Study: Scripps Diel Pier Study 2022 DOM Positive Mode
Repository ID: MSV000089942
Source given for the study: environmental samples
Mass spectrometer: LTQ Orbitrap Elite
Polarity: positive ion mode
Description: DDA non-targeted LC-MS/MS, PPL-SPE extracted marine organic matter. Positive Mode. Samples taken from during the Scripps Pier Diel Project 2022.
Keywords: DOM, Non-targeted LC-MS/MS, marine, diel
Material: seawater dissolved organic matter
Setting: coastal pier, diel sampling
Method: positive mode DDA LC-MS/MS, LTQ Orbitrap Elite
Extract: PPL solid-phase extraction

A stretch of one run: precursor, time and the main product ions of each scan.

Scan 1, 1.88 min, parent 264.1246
Product m/z	Intensity
66.0302	0.01
85.0278	0.01
204.1013	0.01
218.0801	0.01
218.1171	0.02
220.1333	0.01
232.0960	0.01
236.0917	0.01
236.1258	0.01
246.0760	0.02
246.1113	0.12
246.1492	0.01
247.1084	0.01
264.1217	1.00

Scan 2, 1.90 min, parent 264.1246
Product m/z	Intensity
85.0297	0.01
190.0864	0.01
204.1021	0.01
205.0507	0.01
218.0791	0.01
218.1165	0.02
220.1330	0.01
232.0969	0.01
236.0890	0.01
246.0768	0.01
246.1115	0.12
246.1441	0.01
247.1080	0.01
264.1218	1.00

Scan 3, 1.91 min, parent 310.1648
Product m/z	Intensity
247.1104	0.12
248.0907	0.11
249.1231	0.13
251.1045	0.16
265.1190	0.35
266.0999	0.16
267.1346	0.14
275.1034	0.20
279.0956	0.13
293.0789	0.14
293.1137	1.00
293.1501	0.39
294.0976	0.25
294.1337	0.10

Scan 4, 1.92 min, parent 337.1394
Product m/z	Intensity
263.1041	0.01
275.1400	0.02
277.1184	0.02
291.1023	0.03
291.1324	0.03
292.1158	0.02
293.1503	0.01
301.1192	0.03
305.1151	0.02
319.0935	0.05
319.1303	0.20
319.1650	0.01
320.1106	0.02
337.1415	1.00

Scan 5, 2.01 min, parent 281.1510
Product m/z	Intensity
136.0617	0.01
207.1133	0.01
221.0943	0.01
235.1102	0.01
237.1228	0.01
239.1030	0.01
245.1279	0.02
253.1194	0.01
263.0692	0.01
263.1043	0.04
263.1383	0.10
264.0853	0.01
264.1212	0.01
281.1488	1.00

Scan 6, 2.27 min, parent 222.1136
Product m/z	Intensity
176.1064	0.17
204.1012	0.58
222.1116	1.00

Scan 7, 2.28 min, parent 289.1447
Product m/z	Intensity
111.0435	0.07
271.0706	1.00

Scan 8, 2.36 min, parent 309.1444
Product m/z	Intensity
205.0970	0.01
223.1075	0.07
247.1436	0.03
249.1237	0.01
263.1051	0.02
263.1396	0.03
265.1167	0.01
265.1543	0.02
273.1243	0.03
277.1190	0.03
291.0996	0.07
291.1349	0.16
292.1188	0.03
309.1463	1.00

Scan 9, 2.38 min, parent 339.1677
Product m/z	Intensity
226.0815	1.00
236.0649	0.06
249.1700	0.04
267.1806	0.25
277.1656	0.43
293.1559	0.06
295.1751	0.15
307.1280	0.09
311.1700	0.05
321.1082	0.09
321.1480	0.39
321.1824	0.05
324.1666	0.09

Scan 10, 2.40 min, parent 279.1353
Product m/z	Intensity
163.0859	0.04
217.1337	0.01
219.1155	0.01
233.1306	0.01
234.1107	0.01
235.1437	0.01
247.1071	0.04
251.1060	0.01
251.1392	0.01
261.0876	0.03
261.1229	0.10
261.1587	0.01
262.1058	0.01
279.1358	1.00

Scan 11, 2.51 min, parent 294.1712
Product m/z	Intensity
220.0964	0.01
232.0966	0.01
234.0754	0.01
234.1115	0.01
248.0904	0.01
248.1270	0.01
250.1075	0.01
262.1043	0.01
266.1008	0.01
276.0837	0.03
276.1202	0.03
276.1606	0.01
277.1192	0.01
294.1704	1.00

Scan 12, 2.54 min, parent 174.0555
Product m/z	Intensity
146.0595	0.38
174.0547	1.00

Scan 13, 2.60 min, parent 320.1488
Product m/z	Intensity
77.8940	0.02
100.8802	0.02
105.0768	0.01
115.9822	0.01
144.8539	0.02
156.0604	0.02
168.9864	0.01
230.1531	0.10
258.1490	0.05
276.1606	0.04
281.8885	0.02
292.0421	0.02
302.1143	0.02
320.1505	1.00

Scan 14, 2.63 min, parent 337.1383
Product m/z	Intensity
243.1387	0.01
247.1443	0.01
261.1224	0.01
275.1393	0.01
287.1037	0.01
293.1500	0.01
305.1124	0.06
319.0938	0.01
319.1305	0.04
319.1654	0.01
337.1414	1.00

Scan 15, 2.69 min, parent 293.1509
Product m/z	Intensity
206.1175	0.04
231.1128	0.02
233.0946	0.01
247.1109	0.02
247.1448	0.02
249.1243	0.01
249.1587	0.01
261.1210	0.02
265.1204	0.01
265.1541	0.01
275.1044	0.05
275.1382	0.12
276.1207	0.01
293.1514	1.00

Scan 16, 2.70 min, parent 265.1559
Product m/z	Intensity
72.0785	0.02
72.0826	0.01
120.0828	0.02
219.1172	0.01
220.0962	0.01
229.1334	0.02
233.0940	0.01
233.1290	0.01
237.1237	0.01
247.0715	0.01
247.1089	0.09
247.1437	0.21
248.1249	0.01
265.1540	1.00

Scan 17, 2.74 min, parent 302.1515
Product m/z	Intensity
256.0949	0.01
284.1868	0.01
302.1512	1.00

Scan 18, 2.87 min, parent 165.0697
Product m/z	Intensity
109.0646	0.01
119.0850	0.01
123.0799	0.01
137.0591	0.01
137.0956	0.02
147.0802	0.01
165.0691	1.00

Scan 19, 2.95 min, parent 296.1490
Product m/z	Intensity
149.0959	0.21
165.0907	0.41
191.1064	0.36
192.1016	0.17
208.1327	0.18
223.1323	0.16
232.1324	0.10
238.1069	0.42
250.1085	0.16
250.1434	1.00
251.1464	0.09
254.1387	0.14
278.1014	0.33
278.1368	0.20

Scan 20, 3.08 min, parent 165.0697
Product m/z	Intensity
119.0849	0.01
123.0798	0.01
137.0589	0.01
137.0952	0.01
141.0648	0.01
147.0799	0.01
165.0690	1.00

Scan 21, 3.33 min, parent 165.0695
Product m/z	Intensity
119.0850	0.01
123.0799	0.01
137.0593	0.01
137.0954	0.01
141.0650	0.01
147.0800	0.01
165.0691	1.00

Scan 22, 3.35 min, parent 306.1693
Product m/z	Intensity
96.0801	0.02
99.0799	0.01
143.1065	0.01
144.1088	0.01
205.0844	0.01
228.1368	0.01
244.1611	0.02
256.1320	0.03
260.1633	0.02
274.1038	0.01
274.1426	0.11
288.1249	0.02
288.1581	0.12
306.1707	1.00

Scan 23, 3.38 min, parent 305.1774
Product m/z	Intensity
161.1067	0.18
231.1138	0.18
243.1588	0.19
245.0899	0.26
245.1274	0.19
259.1081	0.24
259.1447	0.20
263.1027	0.18
273.0862	0.41
273.1227	0.72
273.9908	0.19
277.1192	0.20
287.1038	0.30
287.1383	1.00

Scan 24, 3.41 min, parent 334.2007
Product m/z	Intensity
316.1253	0.01
316.1887	0.01
334.2021	1.00

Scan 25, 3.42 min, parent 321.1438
Product m/z	Intensity
150.8129	0.02
178.0886	0.01
184.2217	0.01
220.9787	0.01
233.1287	0.09
247.1083	0.02
261.1243	0.03
275.1388	0.05
279.1331	0.05
289.1206	0.05
303.0963	0.03
303.1348	0.08
304.1205	0.02
321.1469	1.00

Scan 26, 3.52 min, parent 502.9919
Product m/z	Intensity
78.8894	0.34
83.0492	0.38
149.0956	0.35
152.0325	0.55
161.0594	0.35
186.8388	0.37
208.9332	0.35
245.1174	0.41
246.8006	0.35
345.1325	1.00
457.1616	0.65
471.1796	0.40
484.2133	0.40
485.2000	0.79

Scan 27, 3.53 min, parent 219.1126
Product m/z	Intensity
159.0912	0.68
159.1154	0.03
160.0751	0.61
173.0953	0.04
177.1017	0.51
191.1066	0.03
201.1021	0.31
201.1384	0.06
202.0856	0.07
219.1147	1.00

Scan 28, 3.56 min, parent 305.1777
Product m/z	Intensity
70.9880	0.17
160.1734	0.16
227.0641	0.16
230.7450	0.16
245.0919	1.00
273.1258	0.35
287.1383	0.79

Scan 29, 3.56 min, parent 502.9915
Product m/z	Intensity
119.8940	0.17
230.1133	0.17
306.7535	0.18
320.8778	0.17
324.7934	0.17
345.1310	1.00
370.1339	0.17
373.1458	0.20
386.7598	0.20
405.6735	0.17
424.1516	0.20
459.2082	0.19
484.1712	0.19
485.2097	0.44

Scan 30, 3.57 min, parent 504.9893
Product m/z	Intensity
56.0283	0.14
67.0132	0.13
94.9794	0.18
152.0712	0.13
178.0862	0.24
335.1236	0.14
338.1581	1.00
364.1374	0.16
382.1497	0.22
403.6640	0.13
486.1857	0.23
486.2298	0.17
487.2117	0.37
488.7812	0.14
